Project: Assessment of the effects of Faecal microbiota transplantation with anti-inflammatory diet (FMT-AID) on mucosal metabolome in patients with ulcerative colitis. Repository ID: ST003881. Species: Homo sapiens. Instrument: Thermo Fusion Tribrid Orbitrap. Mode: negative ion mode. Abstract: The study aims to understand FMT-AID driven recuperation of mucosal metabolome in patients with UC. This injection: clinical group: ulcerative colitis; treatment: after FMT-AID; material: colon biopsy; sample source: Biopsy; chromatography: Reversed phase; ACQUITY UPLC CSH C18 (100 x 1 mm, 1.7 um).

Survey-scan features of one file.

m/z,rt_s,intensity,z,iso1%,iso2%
349.2368,668,1.1e5,1,21,-
513.2761,668,9.1e4,-,-,-
513.3233,668,7.1e4,-,-,-
80.2794,668,5.7e4,-,-,-
383.3539,668,3.0e4,-,-,-
423.2527,668,2.9e4,-,-,-
299.1604,668,2.4e4,-,-,-
574.4990,668,2.4e4,-,-,-
417.2246,668,2.3e4,-,-,-
285.1266,668,2.1e4,-,-,-
397.1696,668,1.8e4,-,-,-
431.1755,668,1.5e4,-,-,-
653.3028,668,1.5e4,-,-,-
508.2776,668,1.3e4,-,-,-
249.1499,670,1.8e5,1,15,-
460.2845,670,1.4e5,1,22,-
688.4941,670,4.8e4,1,43,-
571.4989,670,4.2e4,-,-,-
403.3074,670,2.6e4,-,-,-
393.2786,670,2.6e4,-,-,-
80.3909,670,2.0e4,-,-,-
297.1619,670,1.7e4,-,-,-
422.2309,670,1.6e4,-,-,-
758.4252,672,2.1e5,1,40,-
77.2699,672,1.0e5,-,-,-
717.4117,672,6.0e4,-,-,-
596.2987,672,5.4e4,-,-,-
423.2747,672,2.9e4,-,-,-
325.1734,672,2.5e4,-,-,-
634.3353,674,1.5e5,1,32,-
485.0699,674,9.6e4,-,-,-
556.3189,674,9.4e4,-,-,-
506.3263,674,3.5e4,-,-,-
511.4012,674,1.9e4,-,-,-
403.2498,674,1.4e4,-,-,-
239.0599,675,4.7e4,-,-,-
652.2939,675,3.9e4,-,-,-
337.1850,675,2.9e4,-,-,-
448.2843,675,2.4e4,-,-,-
339.1907,675,1.9e4,-,-,-
130.9470,675,1.8e4,-,-,-
546.2826,677,2.0e5,1,24,-
578.2204,677,9.3e4,1,29,-
173.4678,677,3.5e4,-,-,-
311.1797,677,2.3e4,-,-,-
447.3488,677,1.4e4,-,-,-
761.5836,677,1.1e4,-,-,-
431.1902,679,1.6e5,1,23,-
361.2158,679,1.6e5,1,18,31
483.2739,679,6.8e4,-,-,-
353.2011,679,4.3e4,-,-,-
283.1377,679,3.3e4,-,-,-
399.2523,679,3.3e4,-,-,-
333.2207,679,2.7e4,-,-,-
325.1962,679,2.3e4,-,-,-
333.2569,679,2.2e4,-,-,-
337.2063,679,1.8e4,-,-,-
132.9483,679,1.7e4,-,-,-
183.0116,679,1.5e4,-,-,-
695.5048,679,1.3e4,-,-,-
269.2490,679,1.3e4,-,-,-
277.1809,679,1.2e4,-,-,-
181.0142,679,1.2e4,-,-,-
196.0252,679,1.0e4,-,-,-
504.3105,680,2.0e5,1,26,-
509.2895,680,1.2e5,1,27,-
616.3631,680,5.7e4,-,-,-
854.5936,680,4.9e4,-,-,-
598.5182,680,4.5e4,-,-,-
473.2837,680,4.4e4,-,-,-
602.4933,680,4.2e4,1,41,32
82.2805,680,3.9e4,-,-,-
353.2161,680,3.8e4,-,-,-
534.3575,680,3.5e4,-,-,-
831.5974,680,3.2e4,-,-,-
328.1839,680,3.1e4,-,-,-
629.5123,680,2.6e4,-,-,-
822.4405,680,2.6e4,1,59,-
137.8917,680,2.3e4,-,-,-
77.6127,680,2.2e4,-,-,-
510.3231,680,2.1e4,-,-,-
791.5448,680,2.0e4,-,-,-
379.2168,680,1.9e4,-,-,-
441.2536,680,1.7e4,-,-,-
557.2899,680,1.7e4,-,-,-
89.3974,680,1.6e4,-,-,-
381.2477,680,1.6e4,-,-,-
790.5021,680,1.6e4,-,-,-
82.2813,680,1.4e4,-,-,-
322.1151,680,1.1e4,-,-,-
524.3366,682,2.2e5,1,28,-
136.8916,682,1.9e5,-,-,-
293.1799,682,7.9e4,1,15,-
135.8947,682,6.8e4,-,-,-
667.4740,682,6.8e4,1,45,-
586.4984,682,6.8e4,1,35,25
421.2276,682,6.8e4,-,-,-
344.2810,682,6.7e4,-,-,-
409.2059,682,6.3e4,-,-,-
309.1752,682,6.0e4,-,-,-
